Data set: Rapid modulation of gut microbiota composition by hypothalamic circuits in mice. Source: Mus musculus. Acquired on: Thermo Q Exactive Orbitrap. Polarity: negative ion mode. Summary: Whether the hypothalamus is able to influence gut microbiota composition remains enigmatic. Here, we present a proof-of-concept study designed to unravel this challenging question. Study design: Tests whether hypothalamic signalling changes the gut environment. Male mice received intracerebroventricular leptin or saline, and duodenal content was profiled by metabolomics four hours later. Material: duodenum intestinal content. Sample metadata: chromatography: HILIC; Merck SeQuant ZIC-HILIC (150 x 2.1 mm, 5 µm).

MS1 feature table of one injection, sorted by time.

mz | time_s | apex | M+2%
245.9842 | 156 | 2.4e5 | -
128.0189 | 156 | 2.3e5 | -
144.9246 | 156 | 2.3e5 | -
221.0307 | 156 | 2.1e5 | -
145.0631 | 156 | 2.0e5 | -
96.0099 | 156 | 2.0e5 | -
82.9466 | 156 | 1.8e5 | -
427.1975 | 156 | 1.8e5 | -
144.0678 | 156 | 1.6e5 | -
403.1977 | 156 | 1.6e5 | -
139.0049 | 156 | 1.5e5 | -
102.0207 | 156 | 1.5e5 | -
265.1477 | 156 | 1.4e5 | -
157.8732 | 156 | 1.3e5 | -
579.3907 | 156 | 1.3e5 | -
72.9933 | 156 | 1.2e5 | -
100.9346 | 156 | 1.2e5 | -
113.0258 | 156 | 1.0e5 | -
84.9437 | 156 | 1.0e5 | -
116.9085 | 156 | 9.4e4 | -
318.1019 | 156 | 9.2e4 | -
124.0165 | 156 | 9.0e4 | -
189.0591 | 156 | 8.5e4 | -
334.1330 | 156 | 8.3e4 | -
325.1845 | 156 | 8.3e4 | -
166.0157 | 156 | 8.2e4 | -
89.0289 | 156 | 8.1e4 | -
165.0315 | 156 | 7.8e4 | -
222.0267 | 156 | 7.7e4 | -
156.0063 | 156 | 7.7e4 | -
174.0240 | 156 | 6.7e4 | -
126.0210 | 156 | 6.5e4 | -
391.2703 | 156 | 6.1e4 | -
162.0241 | 156 | 6.1e4 | -
69.0095 | 156 | 5.7e4 | -
177.0237 | 156 | 5.5e4 | -
63.9926 | 156 | 5.4e4 | -
161.0830 | 156 | 5.4e4 | -
553.3018 | 156 | 5.2e4 | -
116.9299 | 156 | 5.1e4 | -
92.9755 | 156 | 4.8e4 | -
364.1801 | 159 | 9.2e5 | -
290.1067 | 159 | 6.7e5 | -
168.0677 | 159 | 6.5e5 | -
647.3449 | 159 | 4.3e5 | -
190.0189 | 159 | 3.8e5 | -
510.2893 | 159 | 3.4e5 | -
408.1335 | 159 | 2.3e5 | -
284.0267 | 159 | 2.1e5 | -
181.0187 | 159 | 1.8e5 | -
223.0651 | 159 | 1.7e5 | -
144.9930 | 159 | 1.6e5 | -
348.1487 | 159 | 1.6e5 | -
496.2357 | 159 | 1.5e5 | -
183.0053 | 159 | 1.5e5 | -
393.0651 | 159 | 1.4e5 | -
390.1592 | 159 | 1.2e5 | -
137.0368 | 159 | 1.1e5 | -
609.3663 | 159 | 9.2e4 | -
124.0715 | 159 | 8.4e4 | -
688.3037 | 159 | 8.0e4 | -
316.1515 | 159 | 6.8e4 | -
203.0566 | 159 | 6.3e4 | -
190.0552 | 159 | 5.9e4 | -
191.9949 | 159 | 5.4e4 | -
136.9926 | 159 | 4.6e4 | -
244.9858 | 159 | 3.6e4 | -
246.9919 | 163 | 4.2e5 | -
82.9546 | 163 | 2.7e5 | -
352.1221 | 163 | 2.2e5 | -
136.8644 | 163 | 1.6e5 | -
325.2387 | 163 | 3.9e4 | -
188.0572 | 166 | 4.0e5 | -
193.0512 | 166 | 2.9e5 | -
419.2291 | 166 | 2.6e5 | -
293.0779 | 166 | 1.3e5 | -
164.0133 | 166 | 1.1e5 | -
308.0988 | 166 | 8.9e4 | -
174.0417 | 166 | 8.1e4 | -
170.0469 | 166 | 5.9e4 | -
309.1015 | 166 | 5.7e4 | -
152.0000 | 166 | 4.7e4 | -
745.5030 | 166 | 4.0e4 | -
132.9930 | 169 | 7.7e5 | -
134.0505 | 169 | 5.0e5 | -
513.2523 | 169 | 4.9e5 | -
206.9974 | 169 | 4.8e5 | -
190.0729 | 169 | 4.6e5 | -
205.0297 | 169 | 1.9e5 | -
138.0572 | 169 | 1.8e5 | -
507.2232 | 169 | 1.7e5 | -
91.0101 | 169 | 8.7e4 | -
191.0320 | 169 | 6.8e4 | -
244.0284 | 169 | 5.4e4 | -
471.2425 | 169 | 4.9e4 | -
149.9892 | 169 | 3.4e4 | -
162.0319 | 169 | 2.9e4 | -
179.0029 | 172 | 8.2e5 | -
328.1879 | 172 | 5.8e5 | -
91.0014 | 172 | 5.5e5 | -
